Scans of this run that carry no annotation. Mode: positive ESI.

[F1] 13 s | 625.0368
#1 331.954 2
#2 393.970 3
#3 413.978 3
#4 415.971 2
#5 455.988 3
#6 475.995 4
#7 477.989 6
#8 540.006 15
#9 541.008 3
#10 558.018 6
#11 622.029 100
#12 623.032 33

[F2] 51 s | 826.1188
#1 188.070 30
#2 189.073 4
#3 205.096 8
#4 540.006 2
#5 622.029 100
#6 623.033 12
#7 624.033 2

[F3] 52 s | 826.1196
#1 188.070 30
#2 189.073 3
#3 205.097 9
#4 622.029 100
#5 623.032 14
#6 624.035 2

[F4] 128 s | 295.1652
#1 87.054 5
#2 95.059 10
#3 102.064 5
#4 107.056 5
#5 108.067 5
#6 109.100 5
#7 121.073 4
#8 123.069 5
#9 132.063 5
#10 133.075 48
#11 134.078 12
#12 146.078 12
#13 147.053 5
#14 149.103 5
#15 152.097 5
#16 152.145 5
#17 154.999 4
#18 161.058 7
#19 170.093 8
#20 172.072 4
#21 176.006 5
#22 177.098 13
#23 182.116 5
#24 184.071 6
#25 186.099 5
#26 195.114 100
#27 197.039 5
#28 197.134 7
#29 200.997 4
#30 203.074 5
#31 217.010 6
#32 236.002 5
#33 250.154 4
#34 272.119 6
#35 277.147 5
#36 295.168 67

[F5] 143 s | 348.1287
#1 112.061 10
#2 120.048 10
#3 129.064 6
#4 132.044 72
#5 133.050 10
#6 137.046 16
#7 144.080 6
#8 177.084 6
#9 193.083 9
#10 198.061 6
#11 201.067 6
#12 206.086 6
#13 210.067 7
#14 211.084 20
#15 212.086 9
#16 219.093 7
#17 221.071 10
#18 222.081 17
#19 237.100 6
#20 238.084 6
#21 239.078 11
#22 240.085 8
#23 244.110 51
#24 248.091 6
#25 265.099 7
#26 275.083 11
#27 283.109 10
#28 293.098 9
#29 301.117 21
#30 311.106 17
#31 312.104 9
#32 313.093 7
#33 329.134 6
#34 330.119 100
#35 331.120 16
#36 348.130 87

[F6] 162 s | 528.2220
#1 95.065 7
#2 131.083 11
#3 133.056 11
#4 136.065 38
#5 137.065 8
#6 148.113 11
#7 150.077 100
#8 151.079 19
#9 156.075 9
#10 164.057 65
#11 181.045 9
#12 195.114 8
#13 205.104 8
#14 221.107 7
#15 222.077 8
#16 227.138 8
#17 231.076 11
#18 233.088 8
#19 241.081 9
#20 270.124 7
#21 282.113 8
#22 293.103 8
#23 309.146 7
#24 329.151 7
#25 333.087 9
#26 341.156 7
#27 344.057 8
#28 349.101 8
#29 356.169 10
#30 362.048 7
#31 362.087 29
#32 398.104 9
#33 438.711 8
#34 444.119 8
#35 444.692 7
#36 479.737 8

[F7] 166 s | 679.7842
#1 129.099 11
#2 150.078 82
#3 151.084 17
#4 155.073 8
#5 179.994 7
#6 187.107 7
#7 187.155 11
#8 205.062 9
#9 208.109 8
#10 246.086 8
#11 281.076 7
#12 282.103 8
#13 289.117 9
#14 302.047 7
#15 346.114 9
#16 348.135 11
#17 356.107 7
#18 362.086 57
#19 363.083 13
#20 377.147 15
#21 399.125 10
#22 426.155 9
#23 437.676 9
#24 456.725 21
#25 515.198 7
#26 515.665 8
#27 541.792 7
#28 542.629 10
#29 555.210 8
#30 561.170 10
#31 619.517 7
#32 622.032 100
#33 634.212 8
#34 635.246 7
#35 655.740 8
#36 677.317 8

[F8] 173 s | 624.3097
#1 331.953 2
#2 393.971 4
#3 455.987 3
#4 475.994 3
#5 477.989 5
#6 540.006 13
#7 558.016 4
#8 622.029 100

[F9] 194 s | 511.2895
#1 86.095 13
#2 91.055 15
#3 110.069 19
#4 130.050 9
#5 136.077 78
#6 137.077 8
#7 147.113 29
#8 152.071 9
#9 156.082 8
#10 159.094 12
#11 174.055 10
#12 182.078 8
#13 192.048 8
#14 194.117 8
#15 239.111 8
#16 244.164 100
#17 247.110 7
#18 249.157 24
#19 258.135 22
#20 261.122 8
#21 267.112 11
#22 269.132 8
#23 277.152 9
#24 299.136 12
#25 311.123 8
#26 314.107 9
#27 315.201 15
#28 323.137 8
#29 327.132 27
#30 332.090 9
#31 334.179 14
#32 364.234 9
#33 412.254 24
#34 431.233 10
#35 449.104 8
#36 460.224 8

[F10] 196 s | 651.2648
#1 118.081 4
#2 122.056 4
#3 129.101 6
#4 132.074 3
#5 136.071 4
#6 146.059 5
#7 147.113 6
#8 188.076 5
#9 191.058 4
#10 201.124 6
#11 213.162 4
#12 227.101 4
#13 231.103 4
#14 243.109 6
#15 261.125 14
#16 271.106 4
#17 280.126 4
#18 285.125 8
#19 303.133 59
#20 304.139 15
#21 305.148 4
#22 311.123 5
#23 321.145 100
#24 322.149 13
#25 340.117 4
#26 363.183 3
#27 414.174 4
#28 426.169 5
#29 431.130 5
#30 443.070 4
#31 466.199 5
#32 469.188 3
#33 482.038 4
#34 589.279 4
#35 597.253 4
#36 636.899 4

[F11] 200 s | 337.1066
#1 112.076 6
#2 120.078 8
#3 135.072 6
#4 139.056 8
#5 143.113 6
#6 144.071 6
#7 147.101 7
#8 148.072 6
#9 152.071 6
#10 153.096 6
#11 155.035 6
#12 172.039 7
#13 173.123 6
#14 175.117 14
#15 180.099 6
#16 189.091 6
#17 204.081 14
#18 205.063 13
#19 214.051 6
#20 215.123 6
#21 220.074 14
#22 223.074 100
#23 223.170 7
#24 232.073 14
#25 245.113 6
#26 248.070 9
#27 250.083 18
#28 252.119 6
#29 265.068 6
#30 267.072 11
#31 321.051 6
#32 322.080 6
#33 323.141 8
#34 324.163 6
#35 335.220 8
#36 337.104 7

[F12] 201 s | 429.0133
#1 86.099 5
#2 115.037 10
#3 116.068 5
#4 123.114 5
#5 129.103 7
#6 133.030 5
#7 136.075 9
#8 150.064 6
#9 159.065 19
#10 166.078 6
#11 169.097 8
#12 176.100 5
#13 180.059 5
#14 182.056 6
#15 185.112 5
#16 196.040 7
#17 200.135 6
#18 201.128 6
#19 203.073 6
#20 216.123 100
#21 217.126 13
#22 222.070 5
#23 223.089 6
#24 224.084 6
#25 239.973 7
#26 249.076 52
#27 250.007 7
#28 250.075 6
#29 294.078 5
#30 296.010 7
#31 305.014 5
#32 321.012 7
#33 339.026 14
#34 340.166 7
#35 363.111 5
#36 429.014 5

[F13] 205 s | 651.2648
#1 140.071 11
#2 143.119 6
#3 156.075 8
#4 187.115 6
#5 187.143 9
#6 200.132 7
#7 201.121 9
#8 217.075 8
#9 217.095 7
#10 221.092 7
#11 231.106 8
#12 248.115 7
#13 255.107 6
#14 258.141 7
#15 260.113 7
#16 261.122 9
#17 303.131 49
#18 304.133 8
#19 321.145 100
#20 322.147 16
#21 337.101 7
#22 338.125 7
#23 352.182 7
#24 360.113 12
#25 365.143 6
#26 371.124 8
#27 382.095 6
#28 408.110 7
#29 431.149 7
#30 449.201 6
#31 480.277 11
#32 490.138 7
#33 517.219 6
#34 524.190 6
#35 583.272 7
#36 609.327 8

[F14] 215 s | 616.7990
#1 121.083 49
#2 130.062 46
#3 139.051 100
#4 147.113 72
#5 153.004 55
#6 156.072 64
#7 158.099 47
#8 169.133 58
#9 191.119 45
#10 195.109 48
#11 213.089 53
#12 217.148 46
#13 221.072 90
#14 229.154 47
#15 249.121 62
#16 249.159 59
#17 254.142 52
#18 276.121 45
#19 290.062 65
#20 317.187 66
#21 337.168 50
#22 364.042 56
#23 373.122 57
#24 380.169 72
#25 382.152 51
#26 396.794 47
#27 407.751 47
#28 410.100 53
#29 412.151 49
#30 448.242 54
#31 484.115 50
#32 506.276 50
#33 510.279 48
#34 511.183 64
#35 519.129 59
#36 540.003 90

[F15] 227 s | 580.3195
#1 103.050 10
#2 110.072 13
#3 113.070 8
#4 136.074 15
#5 136.104 9
#6 146.058 13
#7 162.056 11
#8 169.133 9
#9 170.095 11
#10 184.043 8
#11 192.012 8
#12 197.123 14
#13 200.108 8
#14 207.026 11
#15 210.126 17
#16 211.134 100
#17 212.138 18
#18 215.134 18
#19 221.046 9
#20 227.146 8
#21 230.109 8
#22 242.073 10
#23 268.117 8
#24 277.123 9
#25 291.096 9
#26 311.093 8
#27 329.072 8
#28 383.095 9
#29 386.091 9
#30 393.167 10
#31 463.166 8
#32 486.201 8
#33 491.179 9
#34 493.144 10
#35 497.088 9
#36 503.243 8

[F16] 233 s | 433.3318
#1 85.087 16
#2 110.072 20
#3 119.089 11
#4 133.103 11
#5 142.080 11
#6 147.110 11
#7 149.120 9
#8 149.130 11
#9 150.098 9
#10 159.113 25
#11 163.146 10
#12 170.062 10
#13 175.088 17
#14 180.103 10
#15 183.122 12
#16 193.098 32
#17 197.133 15
#18 201.162 13
#19 215.180 11
#20 231.152 10
#21 234.121 13
#22 239.173 11
#23 253.120 11
#24 253.192 12
#25 263.177 27
#26 271.206 18
#27 283.244 11
#28 290.162 11
#29 293.194 9
#30 303.196 9
#31 307.171 19
#32 308.174 100
#33 309.178 19
#34 329.088 10
#35 371.130 10
#36 433.329 11

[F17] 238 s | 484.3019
#1 120.079 25
#2 126.089 23
#3 133.064 36
#4 145.102 35
#5 147.114 38
#6 150.056 34
#7 156.077 41
#8 157.100 38
#9 159.082 22
#10 159.116 40
#11 171.119 26
#12 173.131 30
#13 183.103 20
#14 187.076 25
#15 199.146 23
#16 199.184 22
#17 215.138 20
#18 231.088 20
#19 257.069 27
#20 270.201 23
#21 271.208 34
#22 279.060 21
#23 281.222 21
#24 291.203 24
#25 302.203 22
#26 315.174 32
#27 318.110 20
#28 324.136 23
#29 337.150 21
#30 352.086 23
#31 395.002 22
#32 431.312 27
#33 438.300 28
#34 439.294 23
#35 482.286 23
#36 484.299 100

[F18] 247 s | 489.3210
#1 105.068 16
#2 109.099 15
#3 119.086 20
#4 131.086 20
#5 133.100 28
#6 134.108 14
#7 137.094 18
#8 143.085 19
#9 145.101 39
#10 147.114 31
#11 149.095 25
#12 149.133 19
#13 159.115 21
#14 161.132 28
#15 171.116 23
#16 173.132 35
#17 175.146 25
#18 182.096 19
#19 183.104 100
#20 184.104 19
#21 185.129 46
#22 189.131 13
#23 199.145 21
#24 200.116 13
#25 201.125 16
#26 201.168 18
#27 203.142 13
#28 213.127 20
#29 213.163 13
#30 219.142 17
#31 227.177 17
#32 231.138 16
#33 391.265 13
#34 409.307 25
#35 435.284 15
#36 486.318 20

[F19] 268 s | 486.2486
#1 182.099 3
#2 183.102 3
#3 196.111 25
#4 197.117 100
#5 198.122 15

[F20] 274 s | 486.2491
#1 187.148 2
#2 196.111 20
#3 197.118 100
#4 198.120 14

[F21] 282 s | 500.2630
#1 196.110 8
#2 197.117 34
#3 198.121 5
#4 210.127 16
#5 211.133 100
#6 212.136 17
#7 500.262 19

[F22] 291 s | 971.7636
#1 86.094 14
#2 110.070 24
#3 120.079 25
#4 129.102 22
#5 136.072 25
#6 141.101 13
#7 143.117 44
#8 159.091 15
#9 169.095 17
#10 171.113 82
#11 197.127 13
#12 244.092 12
#13 244.167 20
#14 268.164 18
#15 284.199 45
#16 358.215 16
#17 472.255 17
#18 561.276 14
#19 571.324 15
#20 573.795 15
#21 630.352 21
#22 679.877 13
#23 699.417 30
#24 700.403 13
#25 770.451 13
#26 880.439 16
#27 880.721 22
#28 880.976 21
#29 881.227 32
#30 909.488 16
#31 951.267 18
#32 951.524 53
#33 951.776 100
#34 952.023 60
#35 952.278 46
#36 952.526 23

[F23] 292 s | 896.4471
#1 86.096 14
#2 136.076 67
#3 217.117 100
#4 218.119 14
#5 235.110 13
#6 238.118 13
#7 373.215 19
#8 385.174 13
#9 456.209 15
#10 460.251 27
#11 485.220 33
#12 494.221 16
#13 547.281 38
#14 555.275 13
#15 575.755 37
#16 576.258 22
#17 625.292 69
#18 625.793 61
#19 626.289 23
#20 676.328 38
#21 681.830 70
#22 682.339 42
#23 682.837 25
#24 684.330 15
#25 738.375 32
#26 738.876 39
#27 739.374 27
#28 763.357 69
#29 764.363 30
#30 773.890 54
#31 774.397 37
#32 774.893 21
#33 855.428 14
#34 855.920 18
#35 864.407 96
#36 865.410 39

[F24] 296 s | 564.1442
#1 110.071 2
#2 121.098 3
#3 181.067 2
#4 197.129 2
#5 221.048 2
#6 243.178 2
#7 260.074 2
#8 280.061 2
#9 281.216 2
#10 295.172 2
#11 309.202 6
#12 333.254 2
#13 340.192 2
#14 368.228 2
#15 401.124 2
#16 405.283 2
#17 413.152 2
#18 422.195 2
#19 428.324 3
#20 446.125 2
#21 447.112 2
#22 475.999 2
#23 488.279 2
#24 505.131 47
#25 506.136 21
#26 510.292 2
#27 525.319 2
#28 527.292 3
#29 545.301 3
#30 547.309 2
#31 548.286 2
#32 548.333 3
#33 561.382 3
#34 562.151 5
#35 562.341 4
#36 564.144 100

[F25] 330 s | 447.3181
#1 105.039 3
#2 105.068 2
#3 120.057 2
#4 133.099 2
#5 153.095 3
#6 157.107 2
#7 159.116 3
#8 169.124 2
#9 178.083 2
#10 186.092 2
#11 193.122 2
#12 197.051 2
#13 199.130 2
#14 201.166 2
#15 208.993 2
#16 215.194 2
#17 215.874 2
#18 222.033 2
#19 222.171 2
#20 252.186 2
#21 255.039 2
#22 259.077 2
#23 271.199 2
#24 284.140 2
#25 292.195 2
#26 334.139 2
#27 355.261 3
#28 364.340 2
#29 368.043 2
#30 378.340 2
#31 407.340 2
#32 429.301 2
#33 431.359 2
#34 444.290 16
#35 445.295 9
#36 447.318 100

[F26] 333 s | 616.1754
#1 136.075 2
#2 162.053 2
#3 449.271 1
#4 498.154 3
#5 555.164 3
#6 556.176 1
#7 557.163 46
#8 558.165 10
#9 559.169 3
#10 560.166 1
#11 614.182 7
#12 616.176 100

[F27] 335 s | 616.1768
#1 498.149 3
#2 499.155 1
#3 543.145 1
#4 555.163 3
#5 557.163 43
#6 558.164 14
#7 559.176 3
#8 614.178 6
#9 616.175 100

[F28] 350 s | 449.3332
#1 83.048 5
#2 98.060 5
#3 114.089 5
#4 135.080 13
#5 140.027 5
#6 140.068 8
#7 142.075 5
#8 158.025 5
#9 171.024 6
#10 173.128 4
#11 177.165 5
#12 184.882 5
#13 185.118 4
#14 199.144 6
#15 207.126 6
#16 220.023 5
#17 222.150 5
#18 238.120 4
#19 246.197 6
#20 247.120 5
#21 250.066 5
#22 253.192 7
#23 255.196 5
#24 304.005 6
#25 316.933 5
#26 326.793 5
#27 337.300 4
#28 353.195 7
#29 376.272 5
#30 385.157 6
#31 389.179 4
#32 402.024 5
#33 404.087 5
#34 415.169 6
#35 433.385 7
#36 449.334 100

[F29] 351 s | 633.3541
#1 79.057 8
#2 106.075 6
#3 122.026 12
#4 129.068 7
#5 130.085 9
#6 132.082 6
#7 141.064 6
#8 145.098 6
#9 148.096 11
#10 149.135 10
#11 157.100 6
#12 158.082 6
#13 163.149 9
#14 171.115 11
#15 179.095 6
#16 183.068 13
#17 197.028 6
#18 197.142 7
#19 203.106 6
#20 268.154 7
#21 275.118 8
#22 322.194 6
#23 341.168 7
#24 407.364 9
#25 411.257 13
#26 421.099 10
#27 422.754 8
#28 439.224 6
#29 472.347 8
#30 487.578 7
#31 498.220 6
#32 596.324 7
#33 615.339 8
#34 631.339 9
#35 631.435 6
#36 633.357 100

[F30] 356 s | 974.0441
#1 101.073 17
#2 110.071 11
#3 120.080 31
#4 129.064 11
#5 129.103 35
#6 136.075 16
#7 143.172 11
#8 159.088 18
#9 168.064 12
#10 177.067 12
#11 184.072 11
#12 187.107 33
#13 187.148 15
#14 201.124 17
#15 204.084 23
#16 213.089 14
#17 215.138 100
#18 217.086 11
#19 217.134 12
#20 233.163 14
#21 254.146 12
#22 286.185 12
#23 314.173 14
#24 363.213 12
#25 385.231 14
#26 439.292 11
#27 454.232 13
#28 497.320 11
#29 597.336 12
#30 628.829 13
#31 666.333 16
#32 726.396 11
#33 868.952 11
#34 922.846 13
#35 958.510 13
#36 972.512 11

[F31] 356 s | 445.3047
#1 107.087 6
#2 109.099 4
#3 116.082 5
#4 133.103 4
#5 136.118 4
#6 142.016 4
#7 149.026 4
#8 151.108 6
#9 155.904 4
#10 159.119 8
#11 161.092 4
#12 161.128 5
#13 169.103 6
#14 175.114 4
#15 187.149 5
#16 189.130 9
#17 191.001 4
#18 202.124 4
#19 203.147 4
#20 203.179 7
#21 207.074 4
#22 214.042 3
#23 221.113 3
#24 229.198 3
#25 231.096 4
#26 238.229 4
#27 241.110 4
#28 264.930 4
#29 269.234 4
#30 306.281 7
#31 315.187 4
#32 320.814 4
#33 355.813 5
#34 429.309 4
#35 443.292 6
#36 445.304 100

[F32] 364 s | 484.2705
#1 98.982 2
#2 111.116 2
#3 112.084 3
#4 115.085 3
#5 116.068 3
#6 122.977 2
#7 135.117 4
#8 149.094 6
#9 158.090 5
#10 161.130 4
#11 169.103 4
#12 175.119 6
#13 176.154 3
#14 181.095 3
#15 185.132 2
#16 187.144 2
#17 189.167 2
#18 191.144 2
#19 196.111 33
#20 197.117 100
#21 198.120 14
#22 199.113 3
#23 205.096 3
#24 210.126 35
#25 211.133 84
#26 212.139 18
#27 213.138 5
#28 341.157 2
#29 369.686 2
#30 426.295 3
#31 441.341 4
#32 467.330 4
#33 468.243 5
#34 468.319 5
#35 469.245 4
#36 484.267 70

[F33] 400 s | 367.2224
#1 79.056 31
#2 98.089 30
#3 107.082 29
#4 109.098 55
#5 131.088 100
#6 135.103 45
#7 143.078 31
#8 146.099 78
#9 151.998 34
#10 155.036 35
#11 157.103 31
#12 169.061 31
#13 172.112 38
#14 173.954 33
#15 175.007 32
#16 175.084 30
#17 177.040 33
#18 179.086 34
#19 188.123 30
#20 189.014 37
#21 201.999 32
#22 202.039 30
#23 204.104 29
#24 209.005 30
#25 209.059 49
#26 214.875 33
#27 216.148 35
#28 216.175 59
#29 254.924 32
#30 256.810 29
#31 302.238 30
#32 309.233 29
#33 314.204 32
#34 331.219 42
#35 350.238 50
#36 365.266 50

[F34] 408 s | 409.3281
#1 86.096 13
#2 100.038 5
#3 106.067 5
#4 110.104 8
#5 114.060 4
#6 131.082 4
#7 135.115 5
#8 137.093 5
#9 143.061 5
#10 145.102 7
#11 147.059 6
#12 147.115 5
#13 153.001 4
#14 156.000 6
#15 163.109 5
#16 179.146 5
#17 189.001 4
#18 190.031 4
#19 214.000 5
#20 217.020 5
#21 223.049 5
#22 227.991 5
#23 231.025 4
#24 232.008 5
#25 274.158 4
#26 282.078 4
#27 285.252 4
#28 288.072 5
#29 296.152 5
#30 298.838 5
#31 311.054 4
#32 351.233 6
#33 365.938 4
#34 366.302 7
#35 368.326 4
#36 409.327 100

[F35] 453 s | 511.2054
#1 95.086 6
#2 129.100 7
#3 135.080 11
#4 137.000 6
#5 140.977 6
#6 149.068 8
#7 171.008 7
#8 173.076 8
#9 174.083 8
#10 175.078 7
#11 177.020 6
#12 186.073 9
#13 188.982 6
#14 189.004 9
#15 196.999 8
#16 198.110 10
#17 198.135 8
#18 207.040 9
#19 207.893 6
#20 211.894 6
#21 224.036 8
#22 229.049 7
#23 237.045 7
#24 285.085 10
#25 298.094 6
#26 303.738 8
#27 335.197 7
#28 341.303 19
#29 342.300 7
#30 369.336 11
#31 375.143 7
#32 384.248 7
#33 406.187 7
#34 419.236 8
#35 509.297 7
#36 511.207 100

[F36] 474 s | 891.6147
#1 188.065 2
#2 440.310 83
#3 441.312 21
#4 442.317 3
#5 474.293 100
#6 475.297 28
#7 476.299 4

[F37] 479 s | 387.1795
#1 130.999 36
#2 132.994 21
#3 140.982 67
#4 142.977 30
#5 142.997 28
#6 149.008 22
#7 151.004 26
#8 153.990 55
#9 154.999 41
#10 157.014 38
#11 158.996 44
#12 161.008 22
#13 165.000 23
#14 165.021 23
#15 166.999 74
#16 169.012 31
#17 170.994 67
#18 172.988 22
#19 174.989 100
#20 175.025 30
#21 176.985 25
#22 177.020 25
#23 181.016 24
#24 185.008 47
#25 187.002 44
#26 189.003 82
#27 191.000 57
#28 191.035 25
#29 193.011 24
#30 197.008 30
#31 201.005 25
#32 205.011 25
#33 209.008 26
#34 211.019 27
#35 215.019 32
#36 217.055 34

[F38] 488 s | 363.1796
#1 122.973 23
#2 130.998 19
#3 140.983 63
#4 149.007 22
#5 152.995 18
#6 153.019 16
#7 153.990 19
#8 154.964 15
#9 156.978 18
#10 157.015 36
#11 159.005 15
#12 163.004 22
#13 165.014 22
#14 166.999 27
#15 167.034 16
#16 169.014 29
#17 170.993 50
#18 172.988 31
#19 174.987 75
#20 176.983 44
#21 177.017 19
#22 181.019 16
#23 182.992 16
#24 185.006 33
#25 187.000 27
#26 189.005 100
#27 190.999 37
#28 191.030 18
#29 197.005 15
#30 199.004 17
#31 199.024 23
#32 201.001 19
#33 205.049 17
#34 211.023 32
#35 213.037 16
#36 361.173 36

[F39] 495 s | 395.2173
#1 116.984 15
#2 130.998 19
#3 139.998 11
#4 142.998 17
#5 145.013 14
#6 148.959 34
#7 150.959 12
#8 151.008 11
#9 153.021 16
#10 156.978 20
#11 157.014 17
#12 158.997 15
#13 160.985 13
#14 161.009 11
#15 163.026 11
#16 167.035 22
#17 170.993 32
#18 173.009 40
#19 174.987 71
#20 176.999 34
#21 178.997 12
#22 183.041 13
#23 185.011 30
#24 187.001 11
#25 187.026 11
#26 189.004 100
#27 190.998 22
#28 191.021 17
#29 195.065 15
#30 199.023 25
#31 203.020 19
#32 207.064 11
#33 217.042 11
#34 313.165 15
#35 349.184 11
#36 367.196 27

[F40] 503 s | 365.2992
#1 83.050 4
#2 96.078 5
#3 98.055 5
#4 110.058 9
#5 111.067 8
#6 112.077 10
#7 121.095 3
#8 123.004 4
#9 128.068 38
#10 128.985 3
#11 131.000 3
#12 136.071 3
#13 140.069 100
#14 140.991 4
#15 141.082 4
#16 152.071 4
#17 167.016 5
#18 180.984 3
#19 181.007 4
#20 185.017 4
#21 187.003 5
#22 199.020 3
#23 202.998 3
#24 205.012 4
#25 240.266 21
#26 252.195 3
#27 278.287 5
#28 290.279 13
#29 290.313 3
#30 304.311 4
#31 306.314 13
#32 308.286 6
#33 350.300 18
#34 363.137 3
#35 363.172 3
#36 365.297 9

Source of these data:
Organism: Mus musculus
Mass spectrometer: impact
Study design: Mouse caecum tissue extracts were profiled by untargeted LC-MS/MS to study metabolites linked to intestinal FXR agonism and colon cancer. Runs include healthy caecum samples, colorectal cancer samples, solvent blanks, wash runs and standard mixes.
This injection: extract: methanol-water (1:1); health: healthy; material: caecum tissue; method: C18 RP-UHPLC, Bruker Maxis Impact, positive ESI
Title: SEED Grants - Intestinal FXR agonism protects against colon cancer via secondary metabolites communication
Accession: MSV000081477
